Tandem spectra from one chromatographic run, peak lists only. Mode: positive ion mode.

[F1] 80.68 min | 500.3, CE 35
strong (>30%): 439.4 457.3
medium (5-30%): 482.3

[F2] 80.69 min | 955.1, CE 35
strong (>30%): 682.9 810.2 819.1
medium (5-30%): 412.5 477.2 557.1 562.6 590.4 608.5 613.5 626.5 649.0 656.1 664.9 674.0 690.5 698.6 732.9 744.4 747.6 754.2 755.3 756.9 758.6 762.6 810.9 814.4 842.7 859.7 882.4 883.6 887.1 889.5 920.7 928.6 935.9

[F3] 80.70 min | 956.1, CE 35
strong (>30%): 478.4
medium (5-30%): 337.4 460.3 682.9 683.8 819.4
weak (<5%): 801.7 820.4

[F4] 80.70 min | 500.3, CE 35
strong (>30%): 439.4 457.3
medium (5-30%): 482.3
weak (<5%): 441.4

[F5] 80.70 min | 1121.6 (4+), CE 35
strong (>30%): 1914.5 1926.0 1985.2 1994.7
medium (5-30%): 1196.3 1893.4 1907.7 1920.0 1936.5 1938.1 1940.7 1948.3 1950.6 1952.5 1954.6 1964.1 1968.1 1968.9 1970.1 1973.7 1978.2 1979.8 1984.4 1986.8 1989.7 1990.6 1993.9 1997.9 1998.9 1999.7
weak (<5%): 1348.5 1850.7 1929.1 1939.3 1944.4 1992.7

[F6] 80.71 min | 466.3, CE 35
strong (>30%): 325.4
medium (5-30%): 447.6 448.3

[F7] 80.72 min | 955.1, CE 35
strong (>30%): 682.9 801.1 819.1 937.2
medium (5-30%): 319.5 350.3 394.9 396.2 412.0 449.8 534.2 545.3 553.4 555.7 613.8 617.3 621.8 622.6 626.3 655.6 656.9 664.8 685.8 744.6 785.0 791.0 810.0 848.4 882.1 882.7 916.6 928.2 936.3 938.0 940.1 942.3

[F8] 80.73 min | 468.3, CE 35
strong (>30%): 450.5
medium (5-30%): 184.1
weak (<5%): 327.4

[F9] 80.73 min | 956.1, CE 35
strong (>30%): 478.3
medium (5-30%): 337.3 460.2 683.1 819.3
weak (<5%): 409.4 533.1 622.5 626.6 820.1

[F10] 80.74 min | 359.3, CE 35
strong (>30%): 341.3
medium (5-30%): 251.3 265.2 323.3
weak (<5%): 207.3 327.7 338.7 351.4

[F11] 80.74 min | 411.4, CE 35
strong (>30%): 348.3 349.3
medium (5-30%): 365.3 366.3 377.2 394.2
weak (<5%): 147.1 318.2 395.6

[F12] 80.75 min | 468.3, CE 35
strong (>30%): 450.4
medium (5-30%): 184.1 327.4
weak (<5%): 362.0

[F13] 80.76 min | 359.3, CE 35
strong (>30%): 341.3
medium (5-30%): 251.3 265.3 315.2 318.4 323.5
weak (<5%): 313.4 338.8

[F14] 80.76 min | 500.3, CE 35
strong (>30%): 439.3 457.3
medium (5-30%): 359.5 428.1 482.4 490.7
weak (<5%): 203.4 377.6

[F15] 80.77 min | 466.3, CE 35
strong (>30%): 325.4
medium (5-30%): 448.4

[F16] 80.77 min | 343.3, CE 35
strong (>30%): 325.3
weak (<5%): 296.4 297.4 307.2

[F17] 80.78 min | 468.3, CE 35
strong (>30%): 450.5
medium (5-30%): 184.0 405.8
weak (<5%): 383.5

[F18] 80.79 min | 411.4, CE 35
strong (>30%): 348.2 349.4
medium (5-30%): 130.1 366.3 394.6
weak (<5%): 147.1 365.2 371.2 400.0

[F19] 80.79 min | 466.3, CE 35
strong (>30%): 325.3
medium (5-30%): 448.1

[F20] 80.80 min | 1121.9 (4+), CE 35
strong (>30%): 1924.3 1934.8 1946.0 1990.1 1992.1
medium (5-30%): 1195.7 1891.1 1893.6 1915.9 1929.3 1932.9 1933.9 1935.6 1948.4 1949.8 1953.6 1958.4 1963.5 1964.7 1971.6 1972.7 1973.7 1977.4 1978.6 1980.9 1982.5 1985.7 1994.1 1994.9
weak (<5%): 1872.1 1877.1 1896.8 1921.2 1976.7 1987.8 1991.4

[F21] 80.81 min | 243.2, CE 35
strong (>30%): 225.1
weak (<5%): 207.1 243.0

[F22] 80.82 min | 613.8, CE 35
strong (>30%): 338.9 365.5 467.2 480.3 549.6 567.6 581.4 595.8 596.6
medium (5-30%): 333.3 360.5 383.9 422.5 481.5

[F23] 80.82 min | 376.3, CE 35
strong (>30%): 223.3 330.6 345.0 358.1 359.2
medium (5-30%): 130.0 161.3 182.2 185.2 191.1 229.0 237.5 253.2 256.3 257.0 263.2 268.1 271.2 280.2 283.9 289.3 291.8 294.0 295.3 309.3 318.0 327.0 332.6 335.1 340.8 349.3 367.2 368.4

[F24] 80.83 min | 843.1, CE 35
strong (>30%): 592.7 670.7 681.8 697.8 825.3
medium (5-30%): 378.4 421.0 451.5 467.1 523.7 545.5 598.0 678.3 682.7 706.6 713.7 725.7 732.7 740.6 789.1 795.5 810.9 821.4 842.8
weak (<5%): 265.1 567.4 705.7 805.8 807.2

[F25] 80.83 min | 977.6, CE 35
strong (>30%): 361.4 791.6 909.0 916.4
medium (5-30%): 452.5 453.4 500.4 620.8 818.4 855.5 920.3 921.7 949.8
weak (<5%): 960.0

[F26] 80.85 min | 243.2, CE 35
strong (>30%): 225.2
medium (5-30%): 224.6
weak (<5%): 201.1 215.1 226.2 243.0

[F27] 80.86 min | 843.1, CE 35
strong (>30%): 473.8 557.0 625.7 677.7 682.2 697.5 720.6 815.2 824.6
medium (5-30%): 337.3 470.5 583.5 615.1

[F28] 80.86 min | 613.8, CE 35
strong (>30%): 312.9 462.7 533.2 563.2 596.1
medium (5-30%): 393.6 550.6 578.0

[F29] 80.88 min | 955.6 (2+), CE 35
strong (>30%): 819.1 1636.9 1910.9
medium (5-30%): 412.0 478.3 622.8 639.7 673.9 682.8 683.5 744.8 759.0 801.7 809.9 810.6 937.1 1027.0 1045.1 1197.9 1207.6 1283.6 1364.7 1365.7 1395.8 1396.6 1479.7 1480.7 1515.9 1638.2 1669.0 1757.0 1879.1 1880.1 1880.8 1892.6 1895.9

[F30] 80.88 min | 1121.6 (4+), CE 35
strong (>30%): 1925.3 1974.9 1976.5 1978.7 1988.4 1989.2 1991.5 1993.2 1997.2
medium (5-30%): 1845.5 1850.5 1876.3 1877.3 1882.2 1891.0 1916.1 1929.7 1931.4 1933.6 1936.8 1938.7 1939.7 1962.0 1968.7 1970.2 1971.8 1973.1 1974.0 1980.9 1982.4 1984.8 1985.6 1986.9 1990.5 1993.9 1995.1

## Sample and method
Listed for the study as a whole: food metagenome, blank sample
Mass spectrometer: LTQ-FT (Thermo Fisher Scientific)
Sample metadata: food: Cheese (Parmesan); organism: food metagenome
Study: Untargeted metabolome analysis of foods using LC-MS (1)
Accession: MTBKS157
